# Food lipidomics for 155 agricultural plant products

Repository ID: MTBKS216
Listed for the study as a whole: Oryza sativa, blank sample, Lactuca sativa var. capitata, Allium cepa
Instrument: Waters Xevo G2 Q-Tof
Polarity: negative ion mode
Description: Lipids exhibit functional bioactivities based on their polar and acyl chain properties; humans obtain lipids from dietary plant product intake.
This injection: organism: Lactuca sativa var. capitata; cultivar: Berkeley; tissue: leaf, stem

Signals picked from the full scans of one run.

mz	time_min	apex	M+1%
855.633	5.67	1.7e2	-
780.602	5.69	4.7e2	-
771.623	5.69	4.3e2	-
951.516	5.69	3.0e2	-
858.469	5.69	2.4e2	-
694.455	5.69	2.2e2	-
826.552	5.69	1.7e2	-
820.642	5.72	4.1e2	56
912.686	5.72	3.4e2	-
809.622	5.72	2.9e2	-
320.716	5.72	2.1e2	-
912.656	5.74	2.8e2	-
1051.746	5.76	3.4e2	-
976.729	5.76	2.1e2	-
984.706	5.76	2.0e2	-
840.578	5.76	1.9e2	-
842.585	5.77	6.1e2	-
672.483	5.77	1.5e2	-
696.477	5.78	3.8e2	-
1126.686	5.78	2.4e2	-
800.536	5.78	2.3e2	-
814.637	5.79	4.2e2	-
838.631	5.79	3.2e2	-
885.644	5.79	3.0e2	-
1091.727	5.79	2.2e2	-
547.469	5.79	1.9e2	-
1066.706	5.79	1.6e2	-
910.577	5.79	2.5e2	-
955.738	5.79	2.4e2	-
860.633	5.80	2.9e2	-
839.647	5.80	2.4e2	-
1087.752	5.80	2.1e2	-
123.052	5.80	1.5e2	-
1125.700	5.80	3.8e2	-
826.632	5.80	3.2e2	-
556.517	5.80	1.7e2	-
859.614	5.81	5.1e2	-
842.592	5.81	4.7e2	-
884.643	5.81	3.9e2	-
873.635	5.81	3.2e2	-
939.551	5.81	2.7e2	-
136.048	5.81	1.9e2	-
1096.734	5.82	6.3e2	-
1007.732	5.82	5.9e2	-
843.604	5.82	4.6e2	-
1075.733	5.82	4.1e2	-
1147.733	5.82	3.2e2	81
697.476	5.82	2.3e2	-
901.550	5.82	2.2e2	-
913.658	5.83	3.0e2	-
952.521	5.83	2.2e2	-
693.446	5.83	5.2e2	-
1097.739	5.84	6.6e2	50
671.468	5.84	5.8e2	-
695.458	5.84	5.2e2	62
1132.708	5.84	5.2e2	-
844.614	5.84	2.2e2	-
722.626	5.84	1.8e2	-
868.605	5.84	3.4e2	-
940.701	5.84	3.3e2	-
142.880	5.84	2.6e2	-
913.680	5.84	2.4e2	-
876.635	5.84	1.8e2	-
939.522	5.85	4.1e2	-
898.639	5.85	4.0e2	-
124.047	5.85	2.7e2	-
1133.693	5.85	2.3e2	-
842.605	5.85	3.5e2	-
856.617	5.85	1.7e2	-
772.623	5.85	1.5e2	-
898.657	5.85	3.5e2	-
802.565	5.85	2.9e2	-
724.658	5.85	2.4e2	-
822.640	5.85	2.1e2	-
767.658	5.86	5.2e2	-
796.634	5.86	4.3e2	-
766.664	5.86	5.4e2	-
771.652	5.86	4.5e2	-
953.745	5.86	2.3e2	-
742.647	5.86	2.0e2	-
197.808	5.87	3.1e2	-
863.496	5.87	2.9e2	-
736.543	5.87	4.1e2	-
952.727	5.87	3.3e2	86
813.626	5.87	3.3e2	-
123.054	5.87	1.8e2	-
699.642	5.87	5.2e2	-
693.455	5.87	5.0e2	-
768.650	5.87	4.3e2	76
691.437	5.87	2.9e2	-
848.628	5.87	1.9e2	-
783.662	5.87	1.6e2	-
939.545	5.88	3.5e2	-
940.567	5.88	2.5e2	-
722.602	5.88	2.1e2	-
137.034	5.88	1.8e2	-
322.713	5.88	1.8e2	-
868.600	5.88	1.6e2	-
868.613	5.89	2.8e2	-
174.955	5.89	2.4e2	-
